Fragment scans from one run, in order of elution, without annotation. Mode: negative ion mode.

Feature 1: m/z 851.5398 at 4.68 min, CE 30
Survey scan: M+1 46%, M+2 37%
222.218 4
386.109 4
405.263 100
406.264 25
407.278 41
441.239 5
443.247 17
445.256 7

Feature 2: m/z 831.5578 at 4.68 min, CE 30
405.263 7
406.267 8
407.278 38
423.274 100
424.277 8

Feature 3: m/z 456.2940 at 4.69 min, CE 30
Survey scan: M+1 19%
408.283 21
409.285 27
410.288 100

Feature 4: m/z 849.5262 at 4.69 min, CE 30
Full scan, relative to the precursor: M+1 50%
197.089 4
369.883 4
405.263 100
406.266 25
407.278 54
408.286 7
441.239 5
443.243 24
445.261 12
609.136 5

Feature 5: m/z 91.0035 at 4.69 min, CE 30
44.998 100

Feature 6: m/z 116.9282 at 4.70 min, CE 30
73.029 1
99.926 1
116.928 100

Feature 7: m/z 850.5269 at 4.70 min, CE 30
152.996 6
299.223 15
405.264 100
406.266 46
407.279 29
408.282 7
441.241 12
442.248 7
443.259 6
444.270 4
850.524 11

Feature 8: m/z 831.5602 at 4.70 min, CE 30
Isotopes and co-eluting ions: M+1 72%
405.263 5
406.267 5
407.279 36
423.274 100
424.278 7

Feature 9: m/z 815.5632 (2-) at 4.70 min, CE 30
405.264 10
406.267 13
407.278 100
408.282 6

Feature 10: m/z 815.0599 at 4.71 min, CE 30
405.264 26
406.267 26
407.278 100
408.282 9

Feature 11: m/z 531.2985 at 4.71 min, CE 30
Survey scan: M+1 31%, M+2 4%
59.034 4
531.297 100

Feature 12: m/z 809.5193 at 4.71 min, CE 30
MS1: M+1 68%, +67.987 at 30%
403.248 100
404.251 6
405.263 42

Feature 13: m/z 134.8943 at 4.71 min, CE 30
134.867 6
134.894 100
134.922 1
135.031 1

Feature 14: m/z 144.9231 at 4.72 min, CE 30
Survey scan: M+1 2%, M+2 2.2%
100.933 100

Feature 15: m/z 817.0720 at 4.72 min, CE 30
407.279 94
408.282 100
409.286 13

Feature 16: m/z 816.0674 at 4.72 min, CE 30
406.267 4
407.279 100
408.282 21

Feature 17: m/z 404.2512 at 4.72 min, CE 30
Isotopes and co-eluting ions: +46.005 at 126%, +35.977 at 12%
289.217 1
290.220 2
334.210 1
361.272 1
379.284 1
387.252 1
404.251 100

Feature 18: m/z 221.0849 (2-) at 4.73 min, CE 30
96.960 63
221.085 100
345.209 41
346.213 8

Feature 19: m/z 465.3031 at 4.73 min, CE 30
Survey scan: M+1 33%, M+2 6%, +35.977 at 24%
73.029 1
96.960 5
124.007 4
260.107 1
465.309 100

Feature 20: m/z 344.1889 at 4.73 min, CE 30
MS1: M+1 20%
120.012 100
179.180 21
257.157 5

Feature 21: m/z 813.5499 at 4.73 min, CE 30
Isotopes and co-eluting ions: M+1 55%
405.263 100
406.267 9
407.279 54

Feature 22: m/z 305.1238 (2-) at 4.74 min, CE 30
96.960 3
305.124 100
513.289 3
514.294 1

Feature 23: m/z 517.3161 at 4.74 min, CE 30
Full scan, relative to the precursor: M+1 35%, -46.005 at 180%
471.311 100
517.310 59

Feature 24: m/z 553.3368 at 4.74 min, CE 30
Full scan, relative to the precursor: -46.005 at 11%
80.965 1
102.933 1
164.071 3
391.289 1
417.192 1
445.197 1
447.214 1
459.171 1
461.185 5
462.192 1
463.200 1
479.201 1
507.190 5
508.197 1
535.332 1
553.339 100

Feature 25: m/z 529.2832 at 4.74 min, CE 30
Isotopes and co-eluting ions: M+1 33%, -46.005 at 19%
58.810 4
96.960 1
529.282 100

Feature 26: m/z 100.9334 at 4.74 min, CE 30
73.029 1
100.933 100

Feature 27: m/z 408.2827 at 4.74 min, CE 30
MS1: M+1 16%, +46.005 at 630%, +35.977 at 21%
407.279 5
408.138 1
408.282 100
408.393 1
408.423 1

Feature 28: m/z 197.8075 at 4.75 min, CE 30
160.842 24
162.839 66
197.808 100

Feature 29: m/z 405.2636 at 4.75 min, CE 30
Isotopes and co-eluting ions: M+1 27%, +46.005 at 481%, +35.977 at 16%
387.251 1
405.263 100

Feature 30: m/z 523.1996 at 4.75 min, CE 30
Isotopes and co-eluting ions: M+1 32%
78.959 5
96.960 100
114.934 9
116.928 47
140.012 5
152.996 27
437.266 11

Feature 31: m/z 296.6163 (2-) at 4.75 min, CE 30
79.957 1
80.965 1
96.960 4
134.895 1
296.616 100
495.264 1
496.274 3
497.280 1

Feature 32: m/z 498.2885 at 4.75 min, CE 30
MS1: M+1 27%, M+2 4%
498.095 1
498.287 100
498.440 1
498.479 1

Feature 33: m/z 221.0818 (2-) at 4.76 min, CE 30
69.034 27
71.050 57
77.040 4
96.960 42
107.050 3
121.029 18
134.037 15
147.008 10
149.097 16
177.092 18
221.084 100
345.209 27
346.213 5

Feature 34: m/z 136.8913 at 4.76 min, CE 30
92.904 1
93.034 2
136.891 100

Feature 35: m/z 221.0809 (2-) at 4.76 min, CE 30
69.034 31
71.050 68
77.040 3
96.960 42
105.034 3
107.050 4
121.029 22
134.037 18
147.008 12
149.097 20
177.092 20
221.084 100
345.209 28
346.213 5

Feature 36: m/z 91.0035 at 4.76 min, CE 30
44.998 100

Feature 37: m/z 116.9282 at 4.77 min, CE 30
73.029 1
99.926 2
116.928 100

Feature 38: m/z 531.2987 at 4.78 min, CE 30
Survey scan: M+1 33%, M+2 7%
59.030 1
59.034 4
531.297 100

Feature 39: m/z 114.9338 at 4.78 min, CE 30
97.931 2
99.926 1
114.934 100

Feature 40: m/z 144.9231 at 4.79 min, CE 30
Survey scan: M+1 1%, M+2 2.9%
100.933 100

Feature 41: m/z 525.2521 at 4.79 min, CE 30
78.959 4
96.960 100
116.928 24
152.996 31
437.267 6
438.270 8
525.247 26

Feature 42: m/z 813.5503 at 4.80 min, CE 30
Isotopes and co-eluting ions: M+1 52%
405.263 100
406.267 11
407.278 19

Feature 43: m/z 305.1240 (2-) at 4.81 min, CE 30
96.960 3
259.039 1
261.056 1
305.124 100
513.285 2

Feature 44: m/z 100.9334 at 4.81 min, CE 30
73.029 1
100.933 100

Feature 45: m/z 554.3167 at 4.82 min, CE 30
124.007 6
147.045 7
164.071 100
406.295 8
418.295 5
463.187 5
509.203 11
518.347 20

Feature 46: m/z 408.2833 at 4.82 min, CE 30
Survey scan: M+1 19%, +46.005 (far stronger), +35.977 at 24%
407.278 5
408.225 4
408.282 100
408.425 1

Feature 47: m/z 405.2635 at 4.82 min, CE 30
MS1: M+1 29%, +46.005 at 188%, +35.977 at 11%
387.252 1
405.263 100

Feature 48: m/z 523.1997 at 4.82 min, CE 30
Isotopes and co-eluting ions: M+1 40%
78.959 5
96.960 100
116.928 65
140.012 5
152.996 36
437.266 14
477.315 5
487.306 17

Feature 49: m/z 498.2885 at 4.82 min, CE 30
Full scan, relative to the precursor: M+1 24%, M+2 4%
452.302 1
498.287 100

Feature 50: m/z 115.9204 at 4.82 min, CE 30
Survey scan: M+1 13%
74.025 1
99.926 7
115.920 100

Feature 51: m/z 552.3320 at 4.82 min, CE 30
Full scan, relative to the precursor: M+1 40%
147.045 1
152.996 1
164.071 10
404.277 1
417.192 1
445.199 1
461.183 2
507.189 1
508.340 1
552.331 100

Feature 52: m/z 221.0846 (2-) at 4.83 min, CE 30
69.034 4
71.050 8
96.960 61
121.029 3
149.097 3
221.085 100
345.209 38
346.213 7

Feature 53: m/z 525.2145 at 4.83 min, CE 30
78.959 5
96.960 100
116.928 9
152.995 38
437.266 12
438.270 7

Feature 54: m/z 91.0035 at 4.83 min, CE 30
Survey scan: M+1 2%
44.998 100

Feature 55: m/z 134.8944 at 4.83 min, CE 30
134.867 3
134.894 100
134.921 1

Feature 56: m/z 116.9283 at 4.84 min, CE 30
73.029 1
99.926 2
116.928 100

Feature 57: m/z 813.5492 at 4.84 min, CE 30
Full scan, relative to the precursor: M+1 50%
405.263 34
406.267 43
407.277 100
408.282 13

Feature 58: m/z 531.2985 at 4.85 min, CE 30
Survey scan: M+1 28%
59.034 4
116.928 1
531.297 100

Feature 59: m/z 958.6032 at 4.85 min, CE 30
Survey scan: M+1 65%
552.331 100
553.335 8

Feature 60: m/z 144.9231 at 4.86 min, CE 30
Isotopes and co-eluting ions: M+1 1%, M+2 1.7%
100.933 100

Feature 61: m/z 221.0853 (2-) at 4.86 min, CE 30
69.034 3
71.050 5
96.960 66
221.085 100
345.209 42
346.214 8

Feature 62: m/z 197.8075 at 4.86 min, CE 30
160.842 24
162.839 64
197.808 100

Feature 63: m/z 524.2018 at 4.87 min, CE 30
78.959 12
96.960 14
116.928 26
117.928 9
152.995 100
171.006 4
437.266 47

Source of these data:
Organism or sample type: Mus musculus
MS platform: Thermo Orbitrap Exploris 120
Material: ileal contents
Extract: 80% methanol-water
Strain: C57BL/6J
Time: 8 weeks
Dose: 12 mg/kg
Treatment: sodium fluoride (gavage)
Data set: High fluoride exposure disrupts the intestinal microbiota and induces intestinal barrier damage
